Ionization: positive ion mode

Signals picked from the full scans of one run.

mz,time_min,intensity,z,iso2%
396.329,11.98,7.2e1,-,-
485.373,11.99,4.3e1,-,-
335.276,12.00,6.6e1,-,-
485.384,12.00,4.1e1,-,-
441.358,12.00,3.9e1,-,-
130.968,12.00,3.5e1,-,-
101.071,12.00,3.4e1,-,-
141.960,12.01,5.8e1,-,-
396.321,12.02,7.1e1,-,-
184.989,12.02,6.8e1,-,-
154.987,12.02,4.6e1,-,-
184.985,12.03,6.2e1,-,-
130.009,12.03,5.6e1,-,-
410.336,12.04,6.7e1,-,-
401.283,12.04,5.3e1,-,-
660.481,12.04,3.8e1,-,-
128.951,12.04,3.3e1,-,-
149.954,12.08,3.4e1,-,-
445.311,12.08,3.4e1,-,-
616.454,12.09,5.6e1,-,-
441.346,12.09,3.9e1,-,-
586.440,12.10,3.4e1,-,-
410.344,12.11,7.5e1,1,-
572.424,12.14,1.1e2,-,-
113.017,12.15,3.7e1,-,-
336.289,12.15,3.3e1,-,-
366.316,12.16,6.0e1,-,-
616.441,12.16,5.9e1,-,-
586.448,12.16,3.4e1,-,-
572.423,12.17,9.3e1,-,-
528.399,12.18,1.4e2,1,-
335.276,12.18,7.6e1,-,-
542.416,12.18,5.9e1,-,-
445.305,12.19,4.0e1,-,-
380.321,12.20,5.5e1,-,-
424.347,12.20,3.4e1,-,-
440.351,12.21,1.5e2,-,-
366.321,12.21,6.6e1,-,-
467.352,12.21,3.9e1,-,-
454.367,12.23,8.9e1,1,-
485.376,12.23,5.1e1,-,-
396.326,12.24,8.7e1,1,-
379.299,12.24,6.6e1,-,-
424.340,12.24,3.8e1,-,-
410.341,12.25,8.7e1,1,-
423.326,12.25,5.6e1,-,-
441.349,12.25,4.4e1,-,-
128.953,12.25,3.6e1,-,-
498.392,12.26,5.9e1,-,-
140.999,12.26,3.4e1,-,-
113.964,12.30,5.5e1,-,-
366.316,12.30,4.9e1,-,-
401.281,12.31,3.4e1,-,-
182.969,12.34,4.9e1,-,-
149.955,12.34,3.6e1,-,-
141.960,12.35,6.7e1,-,-
184.985,12.38,6.8e1,-,-
186.968,12.41,6.3e1,-,-
454.358,12.42,5.5e1,-,-
184.987,12.43,6.0e1,-,-
600.448,12.44,3.5e1,-,-
102.508,12.44,3.5e1,-,-
130.010,12.45,5.4e1,-,-
572.423,12.46,3.4e1,-,-
158.966,12.46,9.8e1,-,-
556.439,12.46,4.2e1,-,-
184.985,12.48,7.1e1,-,-
556.432,12.50,5.4e1,-,-
141.985,12.54,4.0e1,-,-
454.361,12.57,4.1e1,-,-
140.996,12.57,4.1e1,-,-
141.961,12.57,6.3e1,-,-
410.350,12.59,5.3e1,-,-
205.086,12.59,4.4e1,-,-
279.159,12.60,4.6e1,-,-
186.970,12.61,6.2e1,-,-
143.963,12.61,4.1e1,-,-
335.273,12.61,3.6e1,-,-
184.986,12.62,8.1e1,-,-
113.966,12.64,5.6e1,-,-
149.025,12.65,1.3e2,-,-
556.425,12.65,4.8e1,-,-
498.391,12.65,3.3e1,-,-
468.381,12.66,5.3e1,1,-
141.963,12.67,7.3e1,-,-
113.966,12.68,4.7e1,-,-
143.962,12.68,4.5e1,-,-
410.341,12.68,3.9e1,-,-
440.348,12.71,5.6e1,-,-
223.989,12.72,3.6e1,-,-
182.967,12.74,6.1e1,-,-
528.395,12.74,5.3e1,-,-
468.374,12.75,5.0e1,-,-
454.368,12.75,4.7e1,-,-
572.429,12.75,3.9e1,-,-
512.402,12.77,5.7e1,-,-
165.987,12.79,3.4e1,-,-
115.966,12.79,4.2e1,-,-
528.401,12.81,4.8e1,-,-
143.961,12.82,5.0e1,-,-
424.355,12.82,4.5e1,-,-
410.348,12.85,4.0e1,-,-
440.356,12.86,5.5e1,-,-
600.449,12.87,3.4e1,-,-
572.421,12.87,3.3e1,-,-
396.334,12.88,4.5e1,-,-
366.318,12.91,4.4e1,-,-
141.986,12.91,4.2e1,-,-
153.954,12.91,3.4e1,-,-
140.996,12.95,4.2e1,-,-
454.360,12.95,3.4e1,1,-
141.960,12.96,5.7e1,-,-
440.350,12.96,5.4e1,-,-
186.973,12.97,7.5e1,-,-
556.423,13.00,4.6e1,-,-
154.971,13.00,3.8e1,-,-
572.434,13.01,4.1e1,-,-
468.379,13.01,5.1e1,-,-
396.336,13.01,3.9e1,-,-
141.990,13.02,4.0e1,-,-
149.954,13.02,3.8e1,-,-
154.978,13.03,4.8e1,-,-
512.403,13.05,4.3e1,-,-
130.011,13.05,4.1e1,-,-
526.422,13.07,3.5e1,-,-
165.990,13.07,3.4e1,-,-
440.356,13.07,5.5e1,-,-
498.389,13.07,3.5e1,-,-
468.371,13.09,5.2e1,-,-
130.009,13.09,3.5e1,-,-
556.412,13.10,4.1e1,-,-
101.072,13.12,5.5e1,-,-
614.466,13.13,4.2e1,-,-
572.432,13.13,3.8e1,1,-
149.956,13.13,3.4e1,-,-
410.346,13.15,5.0e1,-,-
512.397,13.15,4.3e1,-,-
396.340,13.15,4.2e1,-,-
542.420,13.16,3.3e1,-,-
140.996,13.18,5.2e1,-,-
454.376,13.18,3.8e1,-,-
149.953,13.18,3.5e1,-,-
186.973,13.22,5.5e1,-,-
366.317,13.23,4.1e1,-,-
140.999,13.24,5.6e1,-,-
335.276,13.24,3.9e1,-,-
556.426,13.26,3.3e1,-,-
154.976,13.27,5.1e1,-,-
468.376,13.27,4.6e1,-,-
512.406,13.28,4.2e1,-,-
223.989,13.30,5.8e1,-,-
440.348,13.30,5.4e1,-,-
149.955,13.33,3.4e1,-,-
141.960,13.34,5.2e1,-,-
526.414,13.34,4.7e1,-,-
498.392,13.35,3.9e1,-,-
143.962,13.36,6.3e1,-,-
158.967,13.36,5.9e1,-,-
366.323,13.36,4.2e1,-,-
223.992,13.37,5.8e1,-,-
165.985,13.37,3.9e1,-,-
410.354,13.40,5.7e1,-,-
182.966,13.41,9.8e1,-,-
512.399,13.41,3.6e1,-,-
335.278,13.41,3.3e1,-,-
184.986,13.42,1.1e2,-,-
380.324,13.42,3.3e1,1,-
482.390,13.44,4.2e1,-,-
484.378,13.45,6.1e1,-,-
158.962,13.45,5.0e1,-,-
149.952,13.45,4.6e1,-,-
186.977,13.45,7.1e1,-,-
834.598,13.45,3.3e1,-,-
154.973,13.46,4.8e1,-,-
113.015,13.46,4.2e1,-,-
140.997,13.47,5.3e1,-,-
340.353,13.47,3.7e1,-,-
410.348,13.50,6.7e1,-,-
570.448,13.51,4.7e1,-,-
158.965,13.51,5.8e1,-,-
186.981,13.53,6.5e1,-,-
834.590,13.55,3.7e1,-,-
141.000,13.56,4.2e1,-,-
182.964,13.56,9.0e1,-,-
570.439,13.56,5.0e1,-,-
141.961,13.56,4.6e1,-,-
572.443,13.56,3.6e1,-,-
141.987,13.59,5.3e1,-,-
149.956,13.59,4.3e1,-,-
366.314,13.59,3.6e1,-,-
102.508,13.59,3.3e1,-,-
424.366,13.60,5.8e1,-,-
484.373,13.61,6.2e1,-,-
528.400,13.62,6.1e1,-,-
438.377,13.62,5.2e1,-,-
186.982,13.63,6.0e1,1,-
140.996,13.63,5.5e1,-,-
182.968,13.67,1.1e2,-,-
410.355,13.67,6.6e1,-,-
790.563,13.68,6.6e1,-,-
